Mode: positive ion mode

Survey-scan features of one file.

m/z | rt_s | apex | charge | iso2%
799.105 | 311 | 7.2e1 | - | -
158.004 | 312 | 3.3e1 | - | -
449.082 | 313 | 2.3e1 | - | -
341.124 | 313 | 2.0e1 | - | -
520.186 | 313 | 1.9e1 | - | -
786.658 | 313 | 1.6e1 | - | -
393.169 | 314 | 5.9e1 | - | -
191.143 | 314 | 5.4e1 | - | -
401.141 | 314 | 4.9e1 | - | -
761.195 | 314 | 4.2e1 | - | -
105.037 | 314 | 3.1e1 | - | -
550.209 | 314 | 2.9e1 | - | -
141.966 | 314 | 2.9e1 | - | -
796.255 | 315 | 3.4e1 | - | -
858.106 | 315 | 2.1e1 | - | -
787.150 | 316 | 2.6e1 | - | -
1352.200 | 317 | 3.7e1 | - | -
588.045 | 317 | 7.6e1 | - | -
589.039 | 317 | 3.4e1 | - | -
1042.097 | 317 | 1.7e1 | - | -
1011.150 | 317 | 1.5e1 | - | -
1038.556 | 317 | 1.4e1 | - | -
497.118 | 318 | 7.1e1 | - | -
1530.169 | 318 | 6.9e1 | - | -
1477.254 | 318 | 5.1e1 | - | -
1023.132 | 318 | 3.1e1 | - | -
526.100 | 318 | 2.0e1 | - | -
311.133 | 318 | 1.4e1 | - | -
522.218 | 318 | 7.0e1 | - | -
592.005 | 318 | 5.4e1 | - | -
330.060 | 318 | 3.3e1 | - | -
1019.160 | 318 | 1.3e1 | - | -
1070.070 | 318 | 1.2e1 | - | -
999.158 | 319 | 4.5e1 | 1 | -
469.022 | 319 | 3.2e1 | - | -
301.063 | 320 | 5.4e1 | - | -
546.021 | 320 | 1.7e1 | - | -
141.960 | 320 | 3.3e1 | - | -
815.149 | 321 | 6.4e1 | - | -
409.143 | 321 | 4.7e1 | - | -
